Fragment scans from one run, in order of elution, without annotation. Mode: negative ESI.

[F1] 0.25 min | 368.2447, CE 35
(324.0913,100)
(301.3587,22)
(296.0972,61)
(294.0591,19)
(268.0645,19)
(224.0756,76)
(208.2677,18)
(172.0359,19)
(156.9978,21)
(96.9072,23)
(93.9776,17)

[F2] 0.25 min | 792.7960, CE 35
(708.8574,89)
(637.6985,76)
(248.8983,100)
(237.7781,64)
(189.1024,71)
(170.9350,63)
(149.0673,63)
(140.9019,50)
(137.8168,59)
(135.1770,55)
(112.9852,51)
(105.1293,57)
(89.1120,42)

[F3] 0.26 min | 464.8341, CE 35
(404.3413,15)
(396.8462,20)
(328.8590,63)
(260.8718,100)
(249.2871,11)
(231.2395,13)
(191.9873,15)
(165.0459,13)
(99.0892,12)
(87.1073,13)

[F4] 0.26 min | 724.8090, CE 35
(644.8145,95)
(568.5416,85)
(520.8537,100)
(316.8874,99)
(304.0742,91)
(248.8985,93)
(122.0724,93)
(114.0075,94)
(105.0854,93)

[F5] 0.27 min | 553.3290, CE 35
(521.9653,82)
(324.7025,68)
(277.1192,69)
(225.2530,69)
(174.1317,70)
(158.9746,81)
(146.0102,69)
(105.1015,68)
(100.9329,100)

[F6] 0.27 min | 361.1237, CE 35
(302.9236,5)
(284.9153,6)
(280.1305,5)
(225.0984,5)
(105.1242,6)
(74.9628,5)
(61.9878,100)

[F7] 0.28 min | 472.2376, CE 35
(388.4528,81)
(339.3031,79)
(301.9498,80)
(242.2764,100)
(182.0747,78)
(111.0642,78)

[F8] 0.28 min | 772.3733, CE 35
(342.3039,60)
(306.2830,57)
(244.7327,55)
(185.2292,49)
(182.7780,51)
(158.9746,100)
(151.1568,54)
(135.8959,46)
(129.9312,44)
(124.0262,40)
(115.9199,42)
(105.0886,45)
(100.9460,34)
(100.9329,55)

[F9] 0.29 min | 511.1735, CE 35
(465.1687,73)
(465.0757,34)
(358.9907,35)
(333.0715,100)
(297.8393,37)
(238.9303,49)
(201.2332,30)
(102.9563,90)

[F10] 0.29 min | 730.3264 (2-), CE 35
(1451.8647,20)
(1244.0111,15)
(1160.4528,16)
(867.9954,16)
(684.4304,26)
(594.3787,26)
(569.9806,17)
(552.3337,36)
(545.7623,18)
(275.9240,16)
(214.1065,19)
(173.4107,80)
(173.4012,100)
(158.9747,26)

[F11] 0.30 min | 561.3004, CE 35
(524.3338,79)
(413.8820,77)
(404.3675,71)
(261.0097,75)
(112.9850,100)
(112.8687,64)
(97.9555,72)
(85.9416,70)
(83.9893,69)

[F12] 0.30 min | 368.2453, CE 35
(324.0913,100)
(296.0968,42)
(248.0180,16)
(224.0756,58)
(199.0441,17)
(183.0486,21)
(135.8838,17)

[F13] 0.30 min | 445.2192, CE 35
(388.2826,5)
(384.4251,5)
(296.1021,5)
(271.2233,5)
(260.8723,6)
(213.1084,5)
(112.9848,100)
(77.0883,5)
(68.9951,34)

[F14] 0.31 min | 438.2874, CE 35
(325.4669,12)
(204.9927,13)
(173.4075,100)
(153.8115,13)
(153.5907,11)
(151.2129,12)
(148.3786,12)
(101.3646,11)
(94.6599,12)
(94.1241,11)

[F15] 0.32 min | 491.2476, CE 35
(445.3511,8)
(408.2099,5)
(331.9008,7)
(331.2641,6)
(273.0237,5)
(183.0829,7)
(158.9745,93)
(115.9199,49)
(105.1275,5)
(100.9619,6)
(100.9330,100)
(94.9782,6)

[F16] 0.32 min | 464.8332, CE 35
(396.8457,15)
(328.8599,37)
(260.8717,100)
(253.0789,17)

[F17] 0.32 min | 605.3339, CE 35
(415.8156,21)
(316.8852,21)
(243.0777,22)
(210.1149,18)
(197.7780,19)
(190.8309,17)
(183.9310,20)
(160.1581,20)
(158.9744,84)
(120.0837,23)
(115.9200,48)
(105.0981,17)
(100.9329,100)
(80.0226,20)

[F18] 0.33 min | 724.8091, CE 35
(653.7925,50)
(335.7876,43)
(322.7719,52)
(316.9467,48)
(316.8887,59)
(248.9005,100)
(112.9857,84)
(105.1167,64)

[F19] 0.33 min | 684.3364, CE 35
(569.3881,80)
(411.8187,64)
(364.3179,61)
(112.9848,100)
(105.1049,72)
(103.9886,59)
(88.9194,55)
(80.1163,57)

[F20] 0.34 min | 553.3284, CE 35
(434.8790,55)
(305.8123,56)
(173.0118,49)
(158.9747,100)
(132.9365,58)
(100.9330,81)

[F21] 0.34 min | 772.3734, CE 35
(663.0280,79)
(650.4882,80)
(462.2843,100)
(208.9014,54)
(208.7854,57)
(158.9743,73)
(126.8469,43)
(115.9196,55)
(107.9736,48)
(105.0479,53)
(101.8732,36)
(100.9328,78)

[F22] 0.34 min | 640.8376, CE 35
(575.5759,95)
(428.1245,91)
(421.0630,90)
(348.0324,83)
(346.2999,80)
(221.1189,76)
(213.9741,82)
(213.8602,71)
(196.8173,100)
(171.1228,91)

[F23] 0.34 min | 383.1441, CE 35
(256.8629,85)
(223.7748,61)
(88.0215,67)
(84.0086,100)
(72.0453,66)

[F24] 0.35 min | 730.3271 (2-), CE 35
(1175.0269,12)
(818.7053,12)
(684.4290,25)
(552.3329,21)
(445.5056,12)
(366.5775,11)
(326.0347,10)
(281.2530,11)
(199.8530,9)
(190.3835,12)
(173.4119,36)
(173.4023,100)
(164.5932,9)
(158.9745,23)

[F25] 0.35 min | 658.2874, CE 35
(612.3920,67)
(480.2949,100)
(462.2841,12)
(385.9350,9)
(375.2379,16)
(259.1655,9)
(238.8032,9)
(225.0977,8)
(183.9768,8)
(158.9745,22)
(100.9329,20)
(100.0434,8)
(90.9917,9)

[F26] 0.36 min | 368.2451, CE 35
(324.0915,100)
(296.0969,71)
(259.3215,20)
(234.2255,18)
(224.0755,58)
(199.0439,49)
(156.9977,19)
(108.8549,18)

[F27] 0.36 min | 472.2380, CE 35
(462.8313,93)
(366.3163,85)
(163.1828,100)
(98.0424,88)
(78.0783,79)
(70.9718,87)
(70.9591,78)

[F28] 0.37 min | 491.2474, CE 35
(474.4047,6)
(441.8609,6)
(318.7042,7)
(316.0709,6)
(261.0755,6)
(255.7143,6)
(168.1980,6)
(168.1660,6)
(158.9746,100)
(115.9199,33)
(100.9330,95)
(99.9251,7)

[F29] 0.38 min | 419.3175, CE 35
(375.2711,17)
(362.4482,16)
(357.2813,49)
(163.8367,16)
(148.9560,31)
(128.9337,15)
(115.9251,16)
(89.0237,100)

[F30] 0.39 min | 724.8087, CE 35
(521.9296,42)
(452.8586,45)
(398.2669,40)
(384.8745,44)
(364.6909,45)
(316.8864,72)
(248.8999,100)
(220.9084,41)
(184.1853,46)
(129.0869,37)
(112.9856,50)
(105.0834,49)

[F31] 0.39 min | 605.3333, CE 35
(566.5170,26)
(563.2524,25)
(375.2356,24)
(302.7202,23)
(257.9625,24)
(178.9023,25)
(164.0936,21)
(161.0342,23)
(158.9744,88)
(115.9200,82)
(112.9850,33)
(105.0713,29)
(100.9330,100)

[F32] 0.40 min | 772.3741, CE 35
(711.5046,45)
(185.1978,35)
(173.1578,38)
(158.9746,100)
(127.9779,31)
(125.0139,35)
(123.9434,30)
(117.9613,24)
(115.9199,38)
(105.9342,24)
(105.0202,34)
(100.9327,62)

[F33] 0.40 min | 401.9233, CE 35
(349.9739,15)
(210.4881,14)
(173.4124,24)
(173.4032,100)
(154.9829,14)
(129.9749,48)
(115.7129,14)

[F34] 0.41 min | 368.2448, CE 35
(340.1244,20)
(324.0916,100)
(322.7964,22)
(296.0962,61)
(224.0753,46)
(199.0441,30)
(79.9750,17)
(66.0564,21)

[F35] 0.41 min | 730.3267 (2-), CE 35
(912.0867,8)
(688.5661,9)
(684.4317,13)
(640.1335,8)
(594.3805,15)
(552.3347,12)
(461.2652,9)
(427.2687,8)
(344.2364,9)
(287.1319,8)
(173.4067,100)
(168.1919,8)
(158.9746,16)
(142.2778,6)

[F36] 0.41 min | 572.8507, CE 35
(537.0259,58)
(352.7829,54)
(212.9266,58)
(174.9555,100)
(98.1193,47)
(83.1061,50)
(82.9797,48)

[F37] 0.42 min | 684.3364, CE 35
(613.2256,44)
(421.1151,37)
(280.7306,35)
(185.2230,43)
(112.9847,100)

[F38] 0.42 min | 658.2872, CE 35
(612.3918,63)
(480.2951,100)
(474.2239,9)
(462.2844,10)
(455.2247,9)
(427.0705,8)
(411.1654,8)
(399.9965,7)
(379.4314,8)
(375.2373,25)
(197.8236,8)
(158.9745,9)
(115.9199,8)
(100.9329,19)

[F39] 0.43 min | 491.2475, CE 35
(445.3514,9)
(374.3079,7)
(345.3259,7)
(232.2446,8)
(173.1826,8)
(158.9744,89)
(122.1393,8)
(115.9198,75)
(100.9329,100)

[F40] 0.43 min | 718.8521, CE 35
(394.3796,89)
(378.9184,92)
(230.1257,88)
(174.9553,100)
(162.1130,93)
(147.1800,73)
(147.0855,75)
(109.1088,74)
(104.0310,85)

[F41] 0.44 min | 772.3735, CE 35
(733.1783,63)
(594.3787,78)
(439.4300,63)
(393.9492,59)
(310.7179,69)
(161.0885,50)
(158.9743,97)
(115.9199,77)
(115.0654,39)
(100.9328,100)

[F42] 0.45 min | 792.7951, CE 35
(627.2173,100)
(453.0916,98)
(299.2130,86)
(283.9470,81)
(199.7864,94)
(144.8229,62)
(138.0389,66)
(127.9959,55)
(123.9230,58)

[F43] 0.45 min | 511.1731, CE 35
(465.1687,99)
(447.4606,29)
(360.0248,35)
(359.9979,31)
(337.2898,27)
(333.0721,100)
(251.7372,28)
(238.8703,49)
(228.0141,37)
(185.0642,28)
(158.9745,49)
(112.9845,39)
(102.9563,52)
(75.9009,35)

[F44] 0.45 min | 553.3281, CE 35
(256.7847,29)
(158.9745,100)
(144.9818,27)
(100.9330,54)

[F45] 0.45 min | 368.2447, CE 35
(324.0913,100)
(299.8338,18)
(296.0965,60)
(268.0650,28)
(224.0758,55)
(183.0496,21)
(179.0191,19)
(132.8687,22)
(105.1266,19)
(103.9369,18)

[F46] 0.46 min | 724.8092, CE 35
(709.8974,66)
(626.8892,70)
(567.4984,66)
(511.8715,62)
(488.4453,59)
(452.8623,70)
(384.8748,88)
(282.2570,60)
(248.9006,100)
(236.2869,64)
(222.2152,61)
(124.0611,55)
(109.1046,51)
(97.8909,54)

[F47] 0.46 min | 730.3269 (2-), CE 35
(1334.7145,11)
(684.4293,34)
(594.3801,13)
(552.3347,27)
(492.8520,11)
(462.2839,16)
(461.7210,9)
(418.3855,9)
(321.6633,10)
(214.8050,9)
(173.4121,19)
(173.4029,100)
(158.9744,23)
(156.8934,9)

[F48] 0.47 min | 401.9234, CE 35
(343.3257,38)
(339.6739,38)
(273.2442,37)
(257.0614,39)
(217.2222,35)
(205.0191,35)
(129.9749,100)
(107.1361,38)
(97.1338,37)

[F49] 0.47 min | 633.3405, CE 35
(611.1141,91)
(458.8758,94)
(436.9774,100)
(239.0463,95)
(140.8626,79)
(105.0919,95)

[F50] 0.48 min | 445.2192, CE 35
(436.7015,5)
(371.4440,5)
(317.6893,5)
(212.1425,4)
(112.9849,100)
(104.9533,8)
(100.8749,5)
(77.9538,5)
(76.9404,5)
(68.9952,34)

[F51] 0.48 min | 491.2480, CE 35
(416.8593,6)
(360.8779,7)
(321.8265,9)
(199.8969,7)
(189.9585,7)
(158.9745,99)
(115.9199,53)
(105.1173,7)
(100.9329,100)
(91.9003,7)

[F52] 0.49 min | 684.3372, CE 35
(664.4012,57)
(617.7693,77)
(339.7643,54)
(261.7246,50)
(196.1850,48)
(182.8698,49)
(168.0072,49)
(112.9849,100)

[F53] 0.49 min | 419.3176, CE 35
(361.1714,23)
(357.2821,31)
(326.0351,19)
(271.1733,19)
(220.1771,25)
(167.9593,19)
(148.9555,31)
(89.0237,100)
(86.8644,18)

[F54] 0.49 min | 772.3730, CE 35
(696.6652,72)
(528.9138,68)
(367.2816,49)
(362.0767,54)
(195.0226,50)
(158.9743,100)
(117.0418,39)
(115.9200,50)
(111.9211,37)
(109.9359,35)
(109.9257,41)
(102.0185,33)
(100.9331,90)

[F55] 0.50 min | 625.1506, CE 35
(582.0021,64)
(569.7909,69)
(447.1560,100)
(284.9311,78)
(280.1308,58)
(158.9744,89)
(110.0679,60)
(100.9333,82)
(87.0699,54)
(79.9022,69)

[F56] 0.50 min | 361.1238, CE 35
(247.1930,7)
(202.1924,7)
(177.2116,6)
(61.9878,100)

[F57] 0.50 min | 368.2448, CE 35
(324.0919,100)
(296.0966,67)
(224.0759,63)
(199.0447,33)
(146.9292,18)
(120.8845,17)
(105.0842,18)

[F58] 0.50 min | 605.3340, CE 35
(438.6571,26)
(349.8356,26)
(311.3617,28)
(264.2709,23)
(247.7280,35)
(158.9745,72)
(115.9201,54)
(100.9330,100)
(81.8756,22)

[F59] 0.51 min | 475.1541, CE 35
(475.1555,100)
(470.2888,22)
(295.1916,29)
(260.3154,26)
(221.8668,26)
(219.0694,25)

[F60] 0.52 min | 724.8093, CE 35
(621.0323,73)
(316.8851,67)
(271.9987,66)
(266.0457,62)
(248.8996,100)
(183.0365,78)
(124.0849,55)
(105.1053,81)

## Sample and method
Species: Homo sapiens
Instrument: Obitrap ID-X Tribrid
Time: 2-10 days (fresh, pre-placement)
Clinical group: deceased body donor
Decomposition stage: Fresh
Method: HILIC, negative ESI, metabolomics
Material: tibial bone
Study: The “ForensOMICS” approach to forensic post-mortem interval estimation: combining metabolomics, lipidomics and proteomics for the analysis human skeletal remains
